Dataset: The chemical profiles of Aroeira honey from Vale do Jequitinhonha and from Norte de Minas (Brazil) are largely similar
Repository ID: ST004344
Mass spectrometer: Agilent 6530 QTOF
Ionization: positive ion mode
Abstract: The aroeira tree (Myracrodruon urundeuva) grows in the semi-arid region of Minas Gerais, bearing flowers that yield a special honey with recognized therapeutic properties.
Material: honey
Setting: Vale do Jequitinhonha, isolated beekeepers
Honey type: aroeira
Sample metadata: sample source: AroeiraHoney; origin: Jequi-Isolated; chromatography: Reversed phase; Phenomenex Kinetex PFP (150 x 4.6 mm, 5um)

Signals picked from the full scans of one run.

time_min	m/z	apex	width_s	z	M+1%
9.15	216.124	1.2e3	6	-	-
9.15	455.152	5.0e3	3	1	29
9.15	357.117	2.1e3	7	-	-
9.15	108.081	1.5e3	38	-	-
9.15	256.101	1.2e3	5	-	-
9.16	223.096	2.2e3	7	-	-
9.16	377.141	2.0e3	6	-	-
9.16	313.122	1.9e3	8	-	-
9.16	429.169	1.4e3	5	-	-
9.16	170.096	1.2e3	7	-	-
9.16	403.156	1.2e3	4	-	-
9.17	121.028	3.7e3	8	-	-
9.17	313.119	2.0e3	5	-	-
9.17	215.125	1.6e3	9	-	-
9.17	315.156	1.5e3	8	-	-
9.17	103.054	1.4e3	6	-	-
9.17	133.100	1.4e3	5	-	-
9.18	176.985	3.1e3	4	-	-
9.18	379.150	2.3e3	7	-	-
9.18	365.126	2.1e3	4	-	-
9.18	107.050	1.4e3	6	-	-
9.18	131.049	1.3e3	6	-	-
9.18	537.293	1.1e3	3	-	-
9.19	247.095	4.9e3	5	1	26
9.19	449.196	3.4e3	4	1	40
9.19	119.086	1.8e3	6	-	-
9.19	361.138	1.8e3	8	-	-
9.19	108.085	1.7e3	5	-	-
9.19	553.268	1.6e3	4	-	-
9.19	331.165	1.6e3	5	-	-
9.19	349.145	1.6e3	3	-	-
9.19	305.155	1.5e3	21	-	-
9.19	256.096	1.4e3	3	-	-
9.19	307.076	1.1e3	4	-	-
9.19	142.947	1.1e3	5	-	-
9.20	255.092	4.6e3	4	-	-
9.20	455.210	3.8e3	4	-	-
9.20	258.125	3.7e3	4	-	-
9.20	239.115	3.6e3	4	-	-
9.20	597.294	3.5e3	4	1	38
9.20	321.095	3.2e3	6	-	-
9.20	509.172	3.0e3	3	1	31
9.20	253.053	3.0e3	4	-	-
9.20	243.023	2.7e3	5	-	-
9.20	245.063	2.2e3	4	-	-
9.20	281.045	2.2e3	3	-	-
9.20	225.058	2.0e3	6	-	-
9.20	541.111	1.9e3	3	-	-
9.20	111.011	1.8e3	6	-	-
9.20	581.262	1.6e3	3	-	-
9.20	399.260	1.4e3	3	-	-
9.20	287.127	1.3e3	6	-	-
9.20	457.206	1.2e3	5	-	-
9.20	357.143	1.1e3	4	-	-
9.20	181.106	4.9e3	4	2	26
9.20	279.046	4.5e3	4	-	-
9.20	172.101	4.5e3	3	2	30
9.20	109.102	4.3e3	6	-	-
9.20	323.029	4.2e3	3	-	-
9.20	478.232	4.1e3	3	1	33
9.20	199.118	4.1e3	4	-	-
9.20	271.064	4.1e3	5	-	-
9.20	387.170	3.9e3	4	1	27
9.20	415.236	3.6e3	4	1	31
9.20	208.122	3.4e3	3	-	-
9.20	227.097	3.3e3	3	-	-
9.20	261.036	3.2e3	5	-	-
9.20	143.003	2.9e3	4	-	-
9.20	191.074	2.9e3	4	-	-
9.20	563.111	2.6e3	3	-	-
9.20	541.226	2.5e3	4	1	30
9.20	105.070	2.5e3	5	-	-
9.20	561.112	2.4e3	3	-	-
9.20	289.076	2.3e3	4	-	-
9.20	393.123	2.1e3	5	-	-
9.20	223.064	1.9e3	6	-	-
9.20	221.102	1.7e3	4	-	-
9.20	443.138	1.3e3	3	-	-
9.20	577.084	1.3e3	2	-	-
9.20	227.054	1.2e3	3	-	-
9.20	533.267	1.1e3	3	-	-
9.20	119.019	1.1e3	4	-	-
9.20	277.097	1.1e3	5	-	-
9.20	465.233	1.1e3	6	-	-
9.21	111.081	2.9e3	4	-	-
9.21	383.297	2.3e3	5	-	-
9.21	259.121	2.3e3	6	-	-
9.21	431.207	2.1e3	3	-	-
9.21	102.127	2.0e3	6	-	-
9.21	309.094	1.9e3	4	-	-
9.21	123.012	1.3e3	5	-	-
9.21	241.105	1.3e3	4	-	-
9.21	376.132	1.1e3	11	-	-
9.22	231.084	1.4e3	5	-	-
9.22	240.115	1.1e3	4	-	-
9.23	465.190	2.4e3	5	-	-
9.23	308.130	2.1e3	5	-	-
9.23	475.225	1.4e3	4	-	-
9.23	323.108	1.3e3	5	-	-
9.24	211.087	3.1e3	4	-	-
